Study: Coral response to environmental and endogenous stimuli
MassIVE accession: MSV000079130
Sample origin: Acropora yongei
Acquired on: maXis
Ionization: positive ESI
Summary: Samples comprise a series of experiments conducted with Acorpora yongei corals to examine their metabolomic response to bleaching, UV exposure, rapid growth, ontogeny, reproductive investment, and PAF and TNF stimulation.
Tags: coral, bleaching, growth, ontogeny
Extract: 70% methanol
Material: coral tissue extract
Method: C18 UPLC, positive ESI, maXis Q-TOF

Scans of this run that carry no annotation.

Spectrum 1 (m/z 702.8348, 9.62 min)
158.9642 13
158.9892 7
200.9516 7
226.9506 100
227.9565 6
294.9414 12
307.1667 6
316.1573 7
336.9197 8
346.0882 7
362.9250 25
363.9397 8
447.9017 6
457.3172 9
458.3337 10
497.3109 7
499.3394 18
634.8710 9

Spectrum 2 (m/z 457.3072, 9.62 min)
93.0677 34
117.0691 30
121.1003 23
149.0978 23
150.1007 27
163.0677 24
167.1035 34
167.1309 35
185.1329 33
191.1409 25
233.0739 100
234.0802 21
238.1812 34
263.1184 24
336.2661 23
393.2163 34
455.2519 29
455.3302 44

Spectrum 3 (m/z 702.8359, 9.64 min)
133.0655 6
158.9674 13
159.9667 6
226.9502 100
294.9373 11
311.0890 6
319.2254 6
362.9222 42
363.9199 6
366.9183 7
415.8903 7
430.9150 13
457.3166 8
457.3418 8
473.3517 6
499.3378 8
511.3367 11
673.4495 8

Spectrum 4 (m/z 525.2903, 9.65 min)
163.0726 9
173.1348 7
174.9516 10
181.0799 9
252.8767 12
319.2681 8
457.3224 100
458.3292 28
459.3342 21
459.3841 10
483.3454 8
491.3326 8
499.3719 9
522.5784 15
523.2665 8
523.3725 19
523.5981 12
525.2873 12

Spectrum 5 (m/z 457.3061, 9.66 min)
103.9876 27
113.0602 39
129.9867 37
149.0978 36
167.1026 40
174.9597 38
216.9230 32
233.0684 100
252.9718 53
269.1343 51
300.1890 48
367.1931 17
455.3064 43

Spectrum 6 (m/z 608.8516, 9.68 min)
147.0807 11
158.9626 13
164.0810 14
184.0748 13
200.9520 100
212.1082 12
228.9571 12
268.9357 11
336.9299 18
362.9329 12
367.1938 15
406.3402 14
407.2192 13
419.3688 13
449.3527 14
457.3367 12
473.3574 15
605.3912 14

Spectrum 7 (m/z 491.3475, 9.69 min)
140.9621 48
149.1395 33
155.0915 43
162.9409 39
175.0337 33
185.1414 37
193.0833 31
200.9520 100
216.9264 39
218.9195 42
235.1354 48
239.1010 33
249.1881 32
261.0762 35
281.1003 38
302.2309 39
450.1082 52
489.3444 37

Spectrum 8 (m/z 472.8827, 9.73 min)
101.0532 14
135.0005 16
137.0940 16
153.0892 18
158.9643 26
187.1057 13
200.9495 100
221.1099 13
266.9042 12
269.1361 14
277.2177 14
294.9348 14
317.1152 13
337.1114 13
408.3615 12
421.3119 14
457.2175 15
470.3247 16

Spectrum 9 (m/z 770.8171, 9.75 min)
158.9608 17
184.0683 8
226.9510 100
228.9552 12
294.9401 36
297.9177 8
362.9270 41
364.0424 8
420.9061 7
430.8120 8
430.9132 30
432.9088 7
498.8998 9
563.5383 8
570.8679 8
584.5223 9
608.8868 9
768.5771 12

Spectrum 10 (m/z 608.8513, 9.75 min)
200.9512 100
223.0955 16
225.1334 16
226.9491 37
264.1753 17
265.1360 21
265.1573 21
294.9401 24
336.9275 71
362.9269 21
403.3215 19
404.9163 68
431.2169 16
469.9293 15
472.8886 15
541.3864 25
542.3878 22
606.4351 19

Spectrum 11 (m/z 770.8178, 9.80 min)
90.9753 10
158.9620 29
159.9717 8
200.9575 8
219.1179 8
226.9506 100
294.9376 13
362.9239 71
391.3135 27
392.3212 13
403.3126 31
404.3187 12
405.3329 13
407.3104 10
430.9102 28
501.2593 9
705.5183 9
709.5144 11

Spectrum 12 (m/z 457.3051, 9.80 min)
97.0313 92
158.9639 94
166.1314 63
175.0121 87
184.8858 92
189.0499 100
193.0917 69
205.0430 71
235.0981 87
252.8703 85
271.8869 89
280.8960 98
313.7765 83
346.9548 90
391.3156 92
455.2097 71
455.3130 62
455.3319 67

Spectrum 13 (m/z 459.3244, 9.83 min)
111.0520 34
158.9625 31
196.0942 30
226.9676 47
274.0200 33
376.0616 28
391.3071 32
393.3016 40
402.8870 16
454.1128 37
457.3184 100

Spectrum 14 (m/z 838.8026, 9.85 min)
106.9611 13
129.9818 13
151.9689 13
158.9615 15
201.0328 16
226.9525 40
297.0105 13
311.9313 15
362.9245 78
379.9119 13
405.3361 21
430.9139 100
440.1256 13
441.2999 13
498.9042 50
566.8880 16
571.4275 13
761.8489 13

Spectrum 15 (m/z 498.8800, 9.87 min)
90.9790 9
158.9633 93
162.9352 9
176.9736 11
182.8919 11
190.9178 11
226.9478 100
228.9412 9
230.9282 13
246.9022 9
257.1860 10
364.0074 9
407.2618 9
442.2789 8
455.3063 8
458.8974 10
479.3410 10
482.2211 10

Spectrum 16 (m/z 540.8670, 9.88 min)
141.0939 17
158.9655 19
198.1819 14
200.9523 100
201.0015 13
226.9467 16
251.1577 15
257.2658 14
265.9599 14
328.1837 13
337.0214 12
404.9077 17
457.3384 17
471.3426 33
472.3452 21
473.3549 25
522.4604 17
538.4153 13

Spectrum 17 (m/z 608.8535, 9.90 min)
200.9498 67
209.0783 11
226.9523 24
265.9591 17
268.9354 18
270.9823 10
311.9289 12
336.9288 100
337.9376 20
404.9149 30
417.3451 12
453.8520 11
461.4131 10
471.3399 18
472.2878 12
519.3820 12
536.4098 10
567.4000 10

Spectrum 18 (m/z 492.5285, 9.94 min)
109.0963 47
142.9373 78
158.9611 77
174.9548 56
200.9556 100
218.9154 74
242.2797 46
270.3194 62
298.9118 46
309.2323 49
319.1482 44
323.1748 48
336.8109 65
345.2195 55
396.1748 48
429.2939 44
475.3818 52
489.3297 49

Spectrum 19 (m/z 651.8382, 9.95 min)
130.9918 19
158.9663 18
200.9522 23
226.9538 100
242.9272 21
243.9397 23
244.9807 18
294.9577 20
312.8229 18
362.9200 16
378.9137 17
433.2078 18
447.3470 32
458.7800 17
489.3334 17
587.4454 30
590.5146 20
649.4117 20

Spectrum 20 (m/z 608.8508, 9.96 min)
129.9885 13
158.9636 17
180.1125 12
200.9511 49
223.1244 11
265.9604 23
306.2482 15
336.9249 100
352.8882 12
362.9131 11
401.7976 11
404.9152 29
406.9160 15
435.3538 13
514.8790 17
523.3427 11
571.4299 17
606.8875 11

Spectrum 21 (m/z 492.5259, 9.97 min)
129.9863 28
149.0998 42
158.9620 67
184.8887 30
200.9510 100
216.9469 50
219.0556 31
226.9563 90
230.9205 32
249.1052 28
249.1806 40
270.8831 30
318.7910 25
336.8201 30
378.2185 43
391.3153 55
420.8597 27
490.5213 54

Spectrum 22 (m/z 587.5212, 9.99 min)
158.9662 100
216.9229 47
226.9513 86
294.9289 56
331.2189 50
336.9335 72
394.2896 60
407.9527 46
419.3466 66
430.3316 52
434.3289 47
449.3542 63
455.3272 50
501.3788 60
531.8546 58
545.4044 50
585.4081 71
585.5603 53

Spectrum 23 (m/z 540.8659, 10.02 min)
129.9892 16
158.9634 21
199.0466 15
200.9524 100
226.9492 28
265.9641 19
268.9404 24
269.1382 14
336.9271 60
337.8527 16
337.9368 22
379.9160 22
383.3195 14
404.9118 23
405.3283 19
471.3324 56
472.3498 25
538.5839 17

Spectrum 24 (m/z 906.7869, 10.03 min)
158.9649 38
226.9531 43
227.9519 18
294.9378 32
362.9258 56
364.9312 16
378.9050 17
404.9175 18
428.8640 17
430.9113 100
473.3779 19
498.9000 90
513.3668 17
566.8848 29
568.8938 17
634.8750 38
770.5714 16
770.8641 16

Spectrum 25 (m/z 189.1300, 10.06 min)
108.0776 15
110.0291 17
120.0789 16
133.1089 6
134.0951 100
135.0998 16
136.1012 8
144.0786 15
146.0922 11
148.0399 10
148.0980 10
149.1187 34
150.1230 30
159.0929 9
173.1063 12
174.1017 16

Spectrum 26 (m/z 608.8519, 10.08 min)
107.9637 15
163.1027 14
200.9506 100
201.9597 14
226.9482 12
239.9682 15
265.9617 33
268.9399 19
270.9812 18
336.9197 35
337.9202 12
362.9254 17
408.1855 14
437.3365 15
475.3270 18
523.3379 13
590.0615 16
606.8921 15

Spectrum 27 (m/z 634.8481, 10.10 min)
90.9787 5
158.9634 22
160.0573 5
222.1272 5
226.9502 100
227.9518 9
228.9474 8
294.9307 11
329.2629 5
362.9240 20
405.3327 6
430.9138 7
477.3667 6
498.9050 8
559.3877 7
597.4244 6
629.2416 6
631.4470 9

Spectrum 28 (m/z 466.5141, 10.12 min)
129.9854 38
142.9394 30
145.0984 34
147.1191 31
158.9641 100
193.1189 34
214.2552 36
226.9465 72
232.9034 47
242.2803 84
243.2768 58
270.3078 32
333.1750 48
353.1923 34
366.3280 38
385.1835 30
434.8488 38
461.0112 30

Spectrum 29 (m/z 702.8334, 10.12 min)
158.9592 16
200.9488 8
216.9202 5
226.9503 100
227.9588 9
262.2573 5
281.9447 5
294.9358 9
298.9490 5
362.9244 22
366.1338 4
366.9022 6
498.8995 4
519.3773 5
571.4222 5
599.3773 5
636.4919 6
699.4765 5

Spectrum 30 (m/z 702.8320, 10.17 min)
123.0038 4
150.1324 6
158.9627 19
177.8036 5
200.9506 5
226.9506 100
228.9507 6
294.9333 10
362.9235 31
363.9275 5
366.9796 4
430.9089 16
432.9032 4
487.3533 4
498.9005 6
543.4061 4
638.0392 5
671.1281 4

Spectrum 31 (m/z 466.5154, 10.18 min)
129.9858 38
133.1000 35
158.9621 66
171.0880 53
191.1052 44
197.9723 54
214.2581 33
224.1042 49
225.0706 43
226.9487 100
232.0628 34
240.2343 34
240.2713 34
242.2838 37
261.0629 43
270.3045 40
397.1965 40
464.3202 31

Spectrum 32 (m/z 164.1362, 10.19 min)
91.0557 6
93.0721 8
104.0613 8
107.0723 7
108.0847 7
117.0547 7
118.0668 7
120.0810 12
121.0897 6
132.0810 8
133.0939 7
134.0963 49
135.1035 100
135.1286 7
145.0872 6
146.0963 7
148.1145 7
149.1182 15

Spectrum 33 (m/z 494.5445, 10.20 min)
90.9797 43
150.1309 46
158.9876 37
226.9634 45
229.2713 39
237.1211 43
242.2790 32
254.2950 38
289.0380 36
358.1448 45
361.2701 34
401.3106 32
403.3185 41
426.8002 32
455.3353 37
492.3687 34
492.5486 100
492.8148 33

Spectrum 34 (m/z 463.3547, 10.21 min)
90.9759 78
109.0967 95
121.0632 76
123.0420 62
149.1303 87
153.0565 75
158.9678 75
169.9533 70
173.1333 73
175.9598 73
205.1613 75
221.1420 60
226.9478 95
261.0129 68
294.9416 64
393.3213 62
422.3509 60
461.3514 100

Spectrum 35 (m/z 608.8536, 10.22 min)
129.9945 10
158.9625 23
178.0997 11
200.9522 100
226.9518 23
242.9459 9
243.9413 10
265.9654 19
268.9365 10
285.2984 9
310.9232 9
315.2863 10
405.3352 14
431.3812 22
471.3272 9
539.3679 11
539.4324 10
588.3677 10

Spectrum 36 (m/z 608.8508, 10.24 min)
129.9859 12
200.9521 100
207.1350 10
226.9519 47
227.9585 11
264.1660 12
265.9630 19
268.9431 16
276.0879 10
336.9303 17
371.1785 14
406.3363 12
419.3358 12
491.3562 10
515.3903 11
572.8468 14
605.4061 10
606.4937 10

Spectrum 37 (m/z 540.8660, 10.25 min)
107.9685 11
129.9883 10
135.0036 11
158.9644 12
197.9708 12
200.9512 100
225.1308 11
235.1416 14
242.9370 9
266.9584 9
268.9424 11
291.8759 9
326.0901 11
338.3906 12
345.1456 12
413.1808 11
467.3968 12
538.6036 10

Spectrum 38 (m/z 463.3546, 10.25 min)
146.9095 22
158.9644 24
191.0286 19
226.9483 100
249.1034 23
330.1276 27
331.1372 37
347.2711 27
381.2145 25
393.3002 27
394.2756 32
407.2073 22
417.2320 16
417.3011 16
420.3436 12
461.3554 32
461.5635 14

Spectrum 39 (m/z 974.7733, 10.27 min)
226.9492 65
228.9534 22
294.9349 17
299.2102 20
362.9276 73
430.9130 100
472.8825 18
498.4073 22
498.8954 44
500.8896 17
505.4027 17
566.8828 61
568.8916 19
570.8739 20
598.8456 19
616.9415 18
702.8698 31
719.8412 20

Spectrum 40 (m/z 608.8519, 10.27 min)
129.9879 12
158.1470 12
158.9669 28
189.0472 12
197.9693 15
198.9505 12
200.9517 100
208.1093 12
226.9512 43
265.9555 19
336.9961 13
362.9416 13
363.3132 12
391.3208 12
419.3459 12
471.3468 13
494.5847 12
606.4729 14

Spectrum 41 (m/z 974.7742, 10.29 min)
161.7967 20
226.9540 74
362.9273 67
430.8401 22
430.9096 100
431.9272 28
479.8949 14
485.3337 17
498.8968 57
515.9082 15
566.8922 43
567.8873 15
571.4072 16
617.4704 14
634.8694 18
702.8701 25
793.7745 18
829.8416 16

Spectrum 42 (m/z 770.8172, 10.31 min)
158.9619 11
185.0736 7
226.9494 100
265.1760 9
269.9287 7
294.9385 25
331.9233 10
362.9255 62
363.9554 8
422.8891 7
430.9138 45
494.5711 7
498.8893 12
499.3552 7
575.3784 7
585.5289 7
631.4416 8
768.5686 13

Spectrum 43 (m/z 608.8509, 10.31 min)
158.9632 25
200.9509 59
226.9547 16
265.9641 35
268.9356 14
270.9793 31
284.2958 15
294.8686 22
336.9285 100
352.8935 16
362.9196 15
390.3610 15
404.9126 40
430.8991 14
472.8975 39
488.3825 15
514.8975 16
531.4713 14

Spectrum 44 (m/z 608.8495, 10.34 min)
129.9845 17
158.9667 19
200.9534 79
226.9505 68
265.9609 25
268.9370 18
270.9737 18
336.9258 100
337.9293 17
348.2911 17
362.9276 21
379.9171 18
404.9126 40
433.3188 17
472.8969 21
494.5539 17
507.3732 17
508.9397 21

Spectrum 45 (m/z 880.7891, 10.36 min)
158.9619 21
226.9471 100
295.0174 19
362.9185 26
393.2780 21
430.9107 23
469.9359 17
472.8953 19
494.5557 23
540.8867 19
608.8701 32
676.8540 17
677.8568 19
703.8515 17
744.8544 23
812.8429 18
843.5226 19
877.8814 21

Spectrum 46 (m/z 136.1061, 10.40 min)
93.0579 5
94.0650 5
95.0927 4
96.9120 4
105.0662 4
106.0650 29
107.0646 4
107.0975 4
117.0585 6
118.0693 4
119.0735 6
120.0811 49
121.0882 100
122.0900 22
123.0957 3
125.0808 5
132.0804 3
134.0950 24

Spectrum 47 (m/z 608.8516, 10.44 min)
158.9601 17
200.9545 58
226.9478 42
235.2773 15
248.1007 17
265.9630 41
266.9610 32
336.9225 100
401.9446 16
402.9387 16
404.9070 33
406.9636 15
472.8911 20
478.4338 15
504.4126 16
571.4100 15
605.4525 17
606.4307 21

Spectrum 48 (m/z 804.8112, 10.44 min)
226.9488 100
265.9495 14
294.9460 18
362.9298 32
404.9226 14
430.9122 69
435.3116 15
462.8749 17
489.8937 15
498.9022 16
530.8535 16
532.8936 15
566.8959 26
598.8970 14
599.9153 18
702.8444 17
737.0156 16
802.5879 15

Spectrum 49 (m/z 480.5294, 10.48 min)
101.0617 61
158.9740 76
179.0610 66
240.0676 78
253.1142 60
270.0688 85
270.3109 81
301.1413 100
343.1325 96
350.9626 75
357.1414 87
360.9709 69
361.1695 70
415.2697 61
446.3781 67
464.4957 55
476.7309 55
478.5451 63

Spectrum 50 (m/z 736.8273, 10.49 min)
158.9651 28
226.9504 100
294.9384 17
336.9159 18
362.9214 27
395.9004 16
406.1948 15
430.9130 72
431.9276 15
463.1927 15
493.8461 15
566.8836 19
566.9255 16
601.4750 15
634.8766 16
635.8840 15
702.8616 19
734.5409 15

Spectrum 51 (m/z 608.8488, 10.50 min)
158.9621 17
164.0812 9
200.9527 45
201.9606 11
226.9506 46
227.9510 9
252.8681 9
336.9261 100
362.9222 10
404.8216 9
404.9104 20
419.3489 9
430.9154 15
447.9021 13
471.9344 13
472.8959 14
579.8850 11
606.9157 11

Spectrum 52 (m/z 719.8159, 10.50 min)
129.9825 13
158.9629 38
200.9550 16
206.1339 13
218.1154 18
226.9511 100
243.9401 32
311.9375 27
378.9050 13
391.9258 14
447.9122 20
447.9873 13
466.5284 13
503.4470 14
559.3852 13
587.3468 13
648.5604 15
717.5952 15

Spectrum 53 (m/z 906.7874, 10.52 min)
200.9550 14
226.8432 11
226.9513 67
227.9548 12
244.9196 11
282.1740 12
362.9263 68
430.9156 100
464.9026 12
494.5618 23
498.9052 46
566.9023 26
567.8933 12
597.2785 10
634.8851 16
702.8644 24
770.8073 11
770.8607 12

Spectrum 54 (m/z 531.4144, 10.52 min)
158.9626 100
173.0943 30
188.9721 27
191.0323 26
208.1398 28
226.9550 92
298.9201 22
310.9125 20
331.2982 20
362.9256 32
417.3520 21
431.1991 28
485.3334 24
494.5711 20
501.4016 21
516.4687 23
529.3797 20
529.4370 27

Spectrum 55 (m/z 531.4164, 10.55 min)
128.9526 38
133.9955 41
158.9640 82
200.9500 28
218.9133 36
226.9501 100
228.9504 27
276.9295 30
298.9095 32
307.1791 42
362.9366 31
391.2323 28
394.2930 27
403.3107 32
515.4420 26
529.3105 29
529.4263 33
529.8280 40

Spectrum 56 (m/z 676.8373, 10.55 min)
177.0598 19
198.9548 20
200.9516 30
226.9521 65
228.9551 19
265.9604 28
293.1296 19
294.9293 20
294.9520 24
336.9272 100
362.9185 27
401.9406 21
404.9186 66
447.8961 24
472.8140 22
472.8947 49
473.8965 21
540.8854 34

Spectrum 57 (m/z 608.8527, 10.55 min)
158.9667 29
200.9516 92
201.9585 19
226.9531 72
265.9610 38
336.9280 91
369.8813 17
401.9285 19
404.9174 100
404.9711 19
419.3478 27
445.0030 17
447.9109 31
472.8975 30
494.5654 22
571.8873 17
605.4919 20
606.5356 17

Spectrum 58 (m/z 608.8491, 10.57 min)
200.9531 80
226.9555 41
265.9636 23
266.9649 14
268.9457 14
269.9593 15
270.9791 21
294.9309 21
299.2053 14
310.9225 15
336.9277 100
337.9288 19
362.9216 36
401.9359 14
404.9222 30
405.9727 15
406.9517 14
498.9216 22

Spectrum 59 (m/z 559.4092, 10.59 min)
158.9650 71
159.9680 35
190.9222 28
200.9555 33
216.9269 36
218.9202 79
219.9306 38
221.1423 36
226.9512 99
235.1305 31
265.9623 28
352.8955 29
501.4594 33
502.4805 28
504.8477 33
506.4408 28
526.5672 34
557.4474 100

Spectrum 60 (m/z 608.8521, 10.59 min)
129.9843 9
150.1262 10
200.9508 23
226.9523 36
227.9576 9
242.9277 10
265.9678 20
271.9055 9
325.0646 10
336.9270 100
389.8325 9
404.9184 29
430.9200 23
473.9619 11
475.2018 9
475.3754 10
606.4885 9
606.9034 10
